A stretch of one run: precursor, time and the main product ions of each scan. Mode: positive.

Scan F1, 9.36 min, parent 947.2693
|m/e|int|
|:---|:---|
|887.5746|100.00|
|59.0635|82.22|
|914.7034|60.92|
|887.2495|42.87|
|894.5436|34.44|
|930.7574|26.35|
|840.5500|25.04|
|602.5364|21.20|
|88.1161|17.56|
|896.5457|17.24|
|887.0873|17.15|
|887.5944|17.15|

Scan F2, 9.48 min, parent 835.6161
|m/e|int|
|:---|:---|
|835.6187|100.00|
|604.5357|15.41|
|576.5081|10.30|
|603.5266|4.32|
|575.4966|3.16|
|776.6064|3.08|
|652.5979|1.94|
|564.4977|1.73|
|88.1127|1.64|
|548.4781|1.57|
|575.5263|1.46|
|818.6912|1.45|
|536.4321|1.17|
|776.5677|1.10|
|547.4608|1.04|
|184.0736|1.02|
|548.4904|0.96|
|715.4424|0.81|

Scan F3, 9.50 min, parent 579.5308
|m/e|int|
|:---|:---|
|301.1408|100.00|
|579.5332|13.87|

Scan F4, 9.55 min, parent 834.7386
|m/e|int|
|:---|:---|
|603.5337|100.00|
|575.5008|93.87|
|523.4675|43.48|
|577.5159|26.87|
|549.4858|24.17|
|547.4697|17.44|
|817.6921|15.56|
|521.4575|12.73|
|88.1120|10.51|
|573.4849|6.83|
|561.4471|6.82|
|535.4279|6.15|
|184.0725|5.78|
|651.5497|3.05|

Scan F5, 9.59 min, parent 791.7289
|m/e|int|
|:---|:---|
|494.4276|100.00|
|574.4893|91.33|
|493.4240|63.10|
|520.4435|60.31|
|546.4584|55.13|
|518.4279|49.98|
|774.6683|40.91|
|496.4432|40.86|
|576.5057|40.36|
|492.4113|36.38|
|602.5202|35.56|
|519.4392|34.01|
|573.4858|31.03|
|548.4749|25.85|
|495.4389|25.77|
|517.4244|23.77|
|545.4548|22.00|
|491.4088|20.68|

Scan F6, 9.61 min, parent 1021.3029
|m/e|int|
|:---|:---|
|1021.3052|100.00|
|59.0624|3.55|
|821.6604|3.37|
|848.6517|1.82|
|1003.8673|1.49|
|821.6284|1.35|
|977.5348|0.98|

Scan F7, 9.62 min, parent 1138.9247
|m/e|int|
|:---|:---|
|1138.9141|100.00|
|705.5247|31.84|
|557.3866|11.09|
|423.2683|4.04|
|417.3650|3.92|
|359.2633|3.34|
|425.2910|3.30|
|403.2357|2.50|
|387.2519|2.36|
|377.2722|1.86|
|687.5138|1.68|
|539.3865|1.49|
|265.2526|1.28|
|387.2769|1.26|
|381.2923|1.25|
|560.3674|1.14|
|539.3521|1.11|
|1078.6829|1.05|

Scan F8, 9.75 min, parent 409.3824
|m/e|int|
|:---|:---|
|409.3875|100.00|
|392.2898|54.83|
|149.0237|49.58|
|150.0257|25.51|
|167.0336|13.06|
|327.3056|9.59|
|280.1594|7.70|
|135.1179|5.71|
|191.1755|5.70|
|168.0377|5.53|
|257.2274|5.36|
|243.2129|4.29|
|271.2396|4.21|
|81.0718|4.20|
|213.1689|4.02|
|163.1496|3.76|
|245.2256|3.69|
|121.1028|3.61|

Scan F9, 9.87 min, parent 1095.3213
|m/e|int|
|:---|:---|
|1095.3187|100.00|
|849.6958|6.67|
|184.0751|3.81|
|59.0621|2.47|
|823.6899|1.30|
|873.6586|1.21|
|825.7124|1.17|
|824.6623|1.17|
|849.6645|0.79|

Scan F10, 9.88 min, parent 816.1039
|m/e|int|
|:---|:---|
|184.0728|100.00|
|577.5180|94.16|
|758.5696|32.98|
|543.4463|29.56|
|549.5081|26.56|
|575.4996|21.74|
|519.4589|19.55|
|545.4460|19.40|
|799.6762|19.22|
|798.7414|19.21|
|603.5229|18.56|
|599.5022|18.49|
|797.6946|17.07|
|521.4660|12.07|
|517.4041|12.03|
|575.5388|10.87|
|573.4918|10.85|
|547.4702|10.60|

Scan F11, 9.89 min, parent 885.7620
|m/e|int|
|:---|:---|
|885.7568|100.00|
|59.0631|11.07|
|868.7195|1.56|
|882.9374|0.97|
|587.4918|0.64|
|882.8447|0.64|
|588.4991|0.61|

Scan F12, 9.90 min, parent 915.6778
|m/e|int|
|:---|:---|
|604.5371|100.00|
|88.1133|60.68|
|603.5327|48.58|
|602.5189|41.43|
|898.7516|32.64|
|601.5176|18.58|
|89.1164|5.61|
|849.6939|5.38|
|616.4915|4.59|
|600.5045|4.37|
|615.4953|3.15|
|599.4976|3.02|

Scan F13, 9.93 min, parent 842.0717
|m/e|int|
|:---|:---|
|575.5035|100.00|
|577.5135|81.39|
|603.5249|67.76|
|521.4531|42.56|
|825.6930|38.76|
|543.4482|32.68|
|569.4493|30.37|
|523.4784|29.13|
|571.4745|27.54|
|547.4794|24.82|
|599.4924|18.18|
|205.1570|13.67|
|545.4752|12.39|
|523.4415|12.13|
|495.4608|11.80|
|597.4769|11.67|
|571.4557|11.41|
|541.4412|9.87|

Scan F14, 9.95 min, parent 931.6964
|m/e|int|
|:---|:---|
|849.6956|100.00|
|931.7027|48.26|
|914.8687|3.01|

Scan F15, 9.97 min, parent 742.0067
|m/e|int|
|:---|:---|
|742.0067|100.00|
|577.8514|23.99|
|659.9325|10.20|
|576.8521|1.68|

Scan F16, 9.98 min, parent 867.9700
|m/e|int|
|:---|:---|
|523.4697|100.00|
|595.4685|40.97|
|601.5110|26.99|
|549.4749|21.29|
|851.7117|17.40|
|623.4923|16.42|
|571.4863|14.55|
|623.5193|12.65|
|563.8022|12.33|
|547.4711|11.61|
|597.4835|10.51|
|575.5102|9.02|
|865.9800|8.44|
|573.4846|7.72|
|521.4607|7.36|
|850.7682|7.31|
|612.8944|7.09|
|578.5385|6.89|

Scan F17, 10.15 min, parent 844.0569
|m/e|int|
|:---|:---|
|547.4729|100.00|
|827.7125|99.29|
|599.4974|78.25|
|571.4651|30.55|
|785.5801|28.66|
|573.5036|27.55|
|573.4788|21.42|
|545.4538|17.91|
|601.5372|12.54|
|575.4890|12.27|
|549.5010|11.99|
|826.7108|7.35|
|587.5152|6.20|
|549.4695|5.99|
|203.1776|3.64|

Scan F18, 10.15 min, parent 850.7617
|m/e|int|
|:---|:---|
|850.7659|100.00|
|552.4948|11.19|
|577.5054|10.56|
|576.4970|10.42|
|551.4882|10.32|
|550.4845|8.06|
|578.5154|6.60|
|553.5018|6.13|
|579.5173|5.95|
|575.4971|5.80|
|549.4799|4.68|
|604.5250|4.08|
|833.7425|3.54|
|605.5291|3.10|
|603.5195|2.86|
|548.4771|1.61|
|574.4930|1.60|
|554.5050|0.97|

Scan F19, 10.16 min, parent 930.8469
|m/e|int|
|:---|:---|
|930.8369|100.00|
|102.1279|18.45|
|74.0976|3.00|
|648.6243|2.46|
|575.5078|1.42|
|912.8627|1.26|
|927.8889|1.20|
|650.6457|1.08|
|878.7114|0.94|
|88.1115|0.87|
|577.5172|0.86|
|623.5036|0.73|
|913.6887|0.73|

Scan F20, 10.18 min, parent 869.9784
|m/e|int|
|:---|:---|
|575.4966|100.00|
|597.4860|87.15|
|573.4826|83.65|
|853.7243|77.72|
|551.4904|56.23|
|782.5555|43.67|
|603.5336|39.22|
|573.5094|39.09|
|599.4981|39.09|
|811.6128|36.39|
|523.4873|35.30|
|571.4615|34.77|
|574.5037|31.46|
|233.1931|29.25|
|589.5812|28.43|
|265.2690|27.74|
|313.2700|27.62|
|549.4982|26.60|

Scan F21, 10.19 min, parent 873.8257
|m/e|int|
|:---|:---|
|856.7436|100.00|
|576.5031|83.94|
|600.5040|79.59|
|575.4994|67.19|
|599.5002|55.86|
|574.4885|50.34|
|602.5187|44.46|
|573.4853|37.84|
|578.5189|36.96|
|601.5179|29.66|
|577.5159|27.69|
|838.7357|19.14|
|263.2365|10.00|
|870.9855|8.21|
|261.2210|7.03|
|313.2733|5.82|
|604.5364|4.95|
|264.2402|4.70|

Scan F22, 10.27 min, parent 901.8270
|m/e|int|
|:---|:---|
|602.5169|100.00|
|884.7700|97.85|
|601.5098|81.76|
|604.5308|80.50|
|603.5253|73.98|
|600.5032|40.33|
|597.8618|38.36|
|605.5400|38.21|
|628.5259|30.10|
|578.5158|30.08|
|606.5436|27.11|
|627.5240|24.96|
|577.5126|24.65|
|579.5252|22.65|
|613.8901|20.29|
|580.5261|18.18|
|576.5034|15.94|
|599.4964|14.47|

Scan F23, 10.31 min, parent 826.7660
|m/e|int|
|:---|:---|
|826.7672|100.00|
|552.4972|16.81|
|553.4969|12.88|
|551.4962|11.35|
|526.4781|10.36|
|580.5320|9.60|
|525.4766|8.99|
|579.5237|7.06|
|581.5244|5.41|
|527.4822|4.99|
|550.4959|4.91|
|524.4716|4.62|
|555.5161|2.93|
|554.5074|2.36|
|523.4670|1.70|
|578.5390|1.38|
|824.1098|1.34|
|578.5027|1.28|

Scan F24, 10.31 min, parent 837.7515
|m/e|int|
|:---|:---|
|837.7618|100.00|
|538.4922|11.91|
|564.5035|11.75|
|578.5206|8.03|
|563.5007|6.98|
|537.4891|5.99|
|577.5165|3.07|
|592.5344|2.81|
|550.4943|2.40|
|549.4844|2.15|
|581.5193|1.67|
|566.5198|1.12|
|555.4902|1.06|
|566.5341|1.04|
|581.4838|0.85|
|583.5298|0.78|
|835.0807|0.73|
|551.4955|0.72|

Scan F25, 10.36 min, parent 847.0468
|m/e|int|
|:---|:---|
|549.4831|100.00|
|575.4990|72.45|
|573.4863|59.90|
|547.4743|57.20|
|601.5145|49.62|
|577.5170|19.61|
|829.7290|17.20|
|551.5086|12.75|
|550.4559|11.53|
|549.5240|8.29|
|548.4600|6.20|
|829.7503|5.44|
|811.7053|5.39|
|574.4669|4.53|
|123.1145|3.36|

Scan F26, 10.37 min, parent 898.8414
|m/e|int|
|:---|:---|
|577.5183|100.00|
|625.5170|44.78|
|599.5015|36.73|
|551.5021|34.62|
|881.7568|33.39|
|601.5179|14.50|
|287.2367|11.57|
|313.2708|9.64|
|579.5328|6.70|
|575.5034|6.67|
|269.2270|6.18|
|339.2883|5.87|
|203.1793|5.65|
|597.4913|4.32|
|603.5342|4.29|
|880.8464|3.84|
|627.5385|3.49|

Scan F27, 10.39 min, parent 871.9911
|m/e|int|
|:---|:---|
|575.5045|100.00|
|599.4960|47.17|
|573.4764|27.87|
|601.5203|27.79|
|855.7380|25.27|
|574.4920|18.52|
|573.4996|17.77|
|577.5137|16.62|
|854.7371|13.07|
|599.5242|13.06|
|854.7076|12.63|
|597.4865|11.18|
|598.4899|9.94|
|854.8376|8.92|
|572.5603|8.76|
|264.2680|8.43|
|600.5052|7.22|
|571.4630|6.56|

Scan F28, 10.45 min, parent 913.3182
|m/e|int|
|:---|:---|
|913.3215|100.00|
|895.8665|33.20|
|894.8637|33.17|
|609.8659|23.42|
|592.5393|20.67|
|610.8710|19.49|
|608.8591|17.84|
|591.5311|17.58|
|611.8772|12.62|
|264.2679|7.99|
|614.6232|7.38|
|612.8811|6.70|
|896.7853|6.60|
|614.5241|5.26|
|626.5245|4.83|
|625.5217|4.70|
|613.5163|3.86|
|615.6276|3.41|

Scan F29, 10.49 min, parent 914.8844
|m/e|int|
|:---|:---|
|615.5338|100.00|
|617.5499|77.39|
|601.5182|68.66|
|897.7888|32.57|
|589.5131|15.60|
|634.6445|15.33|
|627.5320|15.04|
|603.5344|14.34|
|896.8693|13.95|
|632.6311|11.98|
|629.5515|10.79|
|591.5334|8.29|
|599.5032|5.67|
|587.5027|4.59|
|879.7786|4.26|
|650.6434|4.23|

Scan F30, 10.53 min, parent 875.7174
|m/e|int|
|:---|:---|
|577.5172|100.00|
|602.5203|60.24|
|576.5045|60.11|
|578.5212|50.73|
|603.5342|45.69|
|575.4964|31.10|
|601.5171|27.24|
|604.5392|9.63|
|858.7664|9.57|
|859.7770|5.77|
|551.5014|4.52|

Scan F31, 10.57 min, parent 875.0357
|m/e|int|
|:---|:---|
|575.5038|100.00|
|601.5189|99.43|
|577.5189|90.34|
|603.5326|16.70|
|857.7588|12.96|
|602.5215|5.80|
|576.5070|5.78|
|578.5199|3.89|

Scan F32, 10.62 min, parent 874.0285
|m/e|int|
|:---|:---|
|576.5076|100.00|
|575.5012|92.97|
|601.5200|59.81|
|600.5031|59.21|
|577.5114|50.06|
|856.7534|31.22|
|602.5208|28.77|
|599.5008|21.68|
|574.4818|19.57|
|573.4898|17.81|
|578.5166|12.83|
|574.5885|12.61|
|603.5437|11.32|
|574.5041|10.79|
|591.5219|10.50|
|369.3509|9.62|
|857.7482|9.14|
|856.8043|7.86|

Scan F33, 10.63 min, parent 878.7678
|m/e|int|
|:---|:---|
|579.5257|100.00|
|578.5221|90.90|
|605.5414|72.69|
|604.5378|60.81|
|577.5162|42.86|
|603.5328|15.61|
|576.5056|13.35|
|581.5406|12.56|
|580.5363|12.09|
|861.7816|6.25|
|607.5576|3.71|
|575.4982|3.47|

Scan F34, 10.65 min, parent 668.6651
|m/e|int|
|:---|:---|
|370.3554|100.00|
|371.3589|75.00|
|369.3522|43.60|

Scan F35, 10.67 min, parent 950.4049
|m/e|int|
|:---|:---|
|950.4022|100.00|
|645.9420|30.99|
|613.8867|18.04|
|603.5347|3.38|
|651.5403|2.41|
|301.1407|2.37|
|644.9315|2.28|
|627.5264|2.16|
|614.8928|1.99|
|646.9465|1.95|
|933.7837|1.51|
|612.8865|1.50|
|605.5724|1.45|
|653.5458|1.42|
|605.5391|1.34|
|629.5618|1.32|
|601.5281|1.30|
|933.8206|1.05|

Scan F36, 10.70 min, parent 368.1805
|m/e|int|
|:---|:---|
|88.1133|100.00|
|89.1163|44.00|
|323.3195|7.71|
|161.1344|7.18|
|243.2088|6.31|
|368.1858|6.17|
|147.1154|5.63|
|256.2176|4.95|
|145.1043|4.59|
|203.1813|4.24|
|287.2716|4.24|
|135.1167|4.15|
|160.1206|3.31|
|333.2723|3.26|
|107.0869|3.20|

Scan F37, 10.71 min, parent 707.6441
|m/e|int|
|:---|:---|
|707.6517|100.00|
|59.0624|25.63|
|369.3508|11.40|
|690.5140|6.68|
|690.7543|5.01|
|369.3730|3.66|
|184.0679|2.59|
|88.1106|2.38|
|311.2610|1.12|

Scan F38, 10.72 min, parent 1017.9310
|m/e|int|
|:---|:---|
|1017.9299|100.00|
|369.3511|34.57|
|959.7911|2.38|
|737.6902|1.86|

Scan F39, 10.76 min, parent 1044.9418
|m/e|int|
|:---|:---|
|575.5079|100.00|
|985.7805|65.01|
|910.7963|48.26|
|985.7518|41.16|
|884.7772|39.01|
|883.7716|38.98|
|369.3539|33.50|
|986.7874|32.12|
|959.8079|31.68|
|603.5475|30.91|
|747.6061|30.11|
|577.5289|25.21|
|771.6800|24.77|
|549.4804|24.59|
|370.3529|19.17|
|1009.0457|17.49|
|1027.8735|16.82|
|391.2781|15.56|

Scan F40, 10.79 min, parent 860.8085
|m/e|int|
|:---|:---|
|587.5415|100.00|
|563.5433|87.60|
|860.8210|85.79|
|561.5180|44.58|
|565.5540|24.35|
|601.5184|20.51|
|575.5200|16.57|
|589.5501|16.57|
|843.7485|15.20|
|603.5460|13.45|
|843.7932|12.94|
|577.5296|12.76|
|573.4971|10.62|
|589.5752|7.69|
|559.4984|7.45|
|577.5018|6.63|
|578.4938|6.20|
|587.4800|5.55|

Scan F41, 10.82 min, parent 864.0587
|m/e|int|
|:---|:---|
|591.5327|100.00|
|563.5074|99.75|
|564.5150|86.48|
|589.5428|72.08|
|578.5342|67.37|
|564.5502|61.97|
|590.5513|61.82|
|579.5191|51.71|
|563.5463|41.35|
|565.5013|30.69|
|577.5362|29.02|
|590.5198|27.09|
|604.5411|25.39|
|579.5582|24.84|
|580.5394|23.33|
|606.5388|22.24|
|603.5236|22.19|
|577.5127|21.71|

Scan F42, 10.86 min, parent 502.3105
|m/e|int|
|:---|:---|
|502.3112|100.00|
|88.1133|27.00|
|485.3442|13.82|
|102.1279|7.75|
|359.2076|6.27|
|335.2513|3.83|
|485.3732|3.45|
|467.2507|2.26|
|133.0817|1.21|
|116.1446|1.13|

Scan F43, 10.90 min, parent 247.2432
|m/e|int|
|:---|:---|
|169.9660|100.00|
|186.9931|75.98|
|127.9558|60.60|
|247.2419|56.74|
|149.1326|12.04|
|187.9779|9.48|
|230.1890|8.44|
|230.1504|7.23|
|187.9949|7.09|
|121.1024|6.91|
|229.1985|5.78|
|55.0568|4.72|
|135.1122|4.71|
|85.9452|4.64|
|109.0994|4.48|
|107.0911|4.11|
|81.0731|4.01|
|113.9431|3.56|

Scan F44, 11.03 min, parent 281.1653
|m/e|int|
|:---|:---|
|151.0282|100.00|
|150.0270|87.60|
|149.0240|59.91|
|281.1675|21.17|
|207.0916|16.30|
|206.0888|8.01|
|122.0314|4.40|
|205.0881|3.81|
|123.0368|3.66|
|121.0303|3.55|

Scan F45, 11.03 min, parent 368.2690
|m/e|int|
|:---|:---|
|88.1125|100.00|
|368.2710|56.84|
|89.1164|40.82|
|90.1193|8.79|
|323.3021|4.84|
|199.9632|3.81|
|166.9799|3.48|
|281.0954|3.22|

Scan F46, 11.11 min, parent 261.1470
|m/e|int|
|:---|:---|
|98.9765|100.00|
|201.0657|65.79|
|99.9773|53.36|
|142.0330|36.86|
|242.9711|32.14|
|226.1497|31.00|
|140.0033|24.40|
|160.0307|19.56|
|107.0754|16.00|
|82.9480|14.09|
|160.0101|13.04|
|159.0368|13.00|
|142.0801|12.28|
|242.9348|8.03|
|242.9876|8.03|
|158.9914|6.50|
|67.0543|4.22|

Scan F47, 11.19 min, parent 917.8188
|m/e|int|
|:---|:---|
|618.5912|100.00|
|620.6031|98.44|
|644.6057|96.61|
|900.8492|51.64|
|617.5832|47.97|
|643.6058|47.61|
|619.5984|39.35|
|646.6251|35.73|
|613.8997|28.89|
|672.6416|18.16|
|577.5243|14.03|
|645.6116|12.01|
|602.5257|9.87|
|575.4957|9.52|
|601.5130|7.85|
|576.5214|6.84|
|900.8096|6.16|
|899.7700|6.03|

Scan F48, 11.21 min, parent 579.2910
|m/e|int|
|:---|:---|
|301.1418|100.00|
|579.2928|18.20|

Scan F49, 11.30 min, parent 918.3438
|m/e|int|
|:---|:---|
|918.3531|100.00|
|613.8927|61.91|
|369.3491|18.92|
|645.6153|11.97|
|619.6006|7.16|
|614.8995|5.47|
|621.5994|4.66|
|621.5596|4.13|
|623.5630|3.52|
|577.5168|3.26|
|901.9272|3.23|
|645.5665|3.14|
|578.5176|2.67|
|647.6241|2.60|
|604.5215|2.56|
|612.8923|2.36|
|603.5275|2.25|
|619.5722|2.24|

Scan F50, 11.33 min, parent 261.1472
|m/e|int|
|:---|:---|
|98.9759|100.00|
|201.0648|55.42|
|160.0022|37.58|
|99.9839|30.49|
|158.9996|27.12|
|139.9969|26.82|
|242.9750|24.38|
|226.1464|17.64|
|159.9761|11.87|
|159.0278|11.83|
|200.0694|11.06|
|160.0327|10.88|
|208.1714|10.15|
|200.9288|9.98|
|141.0144|9.29|
|164.9475|9.04|
|142.0337|8.39|
|140.9793|8.36|

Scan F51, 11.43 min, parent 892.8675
|m/e|int|
|:---|:---|
|892.8578|100.00|
|619.6013|54.79|
|593.5874|41.38|
|875.8406|10.23|
|647.6305|9.59|
|591.5700|8.51|
|577.5166|8.34|
|621.6183|6.81|
|827.6626|4.17|
|857.7137|3.15|
|549.4824|2.89|
|845.6923|1.96|
|612.6061|1.88|
|605.5475|1.75|

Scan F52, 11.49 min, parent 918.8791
|m/e|int|
|:---|:---|
|918.8751|100.00|
|645.6191|56.01|
|621.6176|42.55|
|619.6011|19.84|
|647.6358|12.93|
|575.5046|8.69|
|901.8680|6.31|
|673.6562|5.34|
|613.8934|4.30|
|614.8912|3.39|
|901.8373|2.26|
|617.5767|2.22|
|614.9156|2.00|

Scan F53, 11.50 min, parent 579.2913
|m/e|int|
|:---|:---|
|301.1408|100.00|
|579.2935|18.10|

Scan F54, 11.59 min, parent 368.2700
|m/e|int|
|:---|:---|
|88.1124|100.00|
|368.2677|60.84|
|89.1155|50.24|
|199.9669|6.39|
|90.1183|6.03|

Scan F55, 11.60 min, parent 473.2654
|m/e|int|
|:---|:---|
|473.2639|100.00|
|413.2638|37.26|
|59.0628|11.25|
|414.2626|5.55|
|88.1124|3.24|
|301.1447|2.51|
|226.9976|2.30|
|413.1554|1.63|
|413.3390|1.63|
|394.8723|1.59|
|195.0333|1.57|
|378.9067|1.17|
|102.1275|1.14|

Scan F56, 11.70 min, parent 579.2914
|m/e|int|
|:---|:---|
|301.1415|100.00|
|579.2906|21.25|

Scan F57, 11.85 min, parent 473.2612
|m/e|int|
|:---|:---|
|473.2657|100.00|
|413.2667|43.41|
|59.0620|13.06|
|301.1358|3.85|
|414.2653|3.64|
|415.2856|2.85|
|88.1142|2.81|
|394.8917|2.32|
|368.8751|2.24|
|378.9192|2.04|
|438.9348|1.96|
|412.8754|1.50|
|386.2542|1.38|

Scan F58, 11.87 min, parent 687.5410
|m/e|int|
|:---|:---|
|687.5508|100.00|
|392.2879|20.45|
|391.2851|14.82|
|149.0220|10.08|
|279.1586|6.86|
|280.1616|5.34|
|409.3146|2.58|
|150.0275|2.40|
|205.0851|2.38|
|167.0331|2.26|
|627.2087|1.39|
|206.0902|1.31|
|261.1476|1.17|
|670.4212|1.16|
|625.9103|0.85|
|627.1684|0.80|
|431.0734|0.79|
|605.4840|0.79|

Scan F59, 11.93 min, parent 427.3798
|m/e|int|
|:---|:---|
|427.3741|100.00|
|185.1169|79.25|
|383.1809|76.56|
|105.0288|57.81|
|341.1341|33.45|
|344.9815|24.08|
|149.0172|22.86|
|315.2551|15.34|
|262.9816|14.69|
|139.1131|12.38|
|301.1389|10.72|
|226.9968|7.75|
|121.1002|7.70|
|297.2462|7.10|
|62.9836|5.88|
|128.9527|5.61|
|88.1140|5.02|
|203.1275|4.99|

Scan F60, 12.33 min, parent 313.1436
|m/e|int|
|:---|:---|
|149.0234|100.00|
|91.0556|79.39|
|313.1430|50.15|
|205.0853|27.76|
|269.0371|11.83|
|226.9940|5.61|
|296.1927|5.30|
|281.2523|5.29|
|187.0361|4.83|
|105.0279|4.28|
|226.9850|3.85|
|227.9926|3.06|

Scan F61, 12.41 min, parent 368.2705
|m/e|int|
|:---|:---|
|88.1128|100.00|
|368.2679|71.53|
|89.1162|42.29|
|90.1193|7.10|
|323.3130|5.50|
|199.9640|3.52|

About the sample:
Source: Homo sapiens
Material: plasma
Clinical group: Pre-diabetic
Neuropathy: no neuropathy
Method: reversed-phase LC-MS QTOF positive mode
Data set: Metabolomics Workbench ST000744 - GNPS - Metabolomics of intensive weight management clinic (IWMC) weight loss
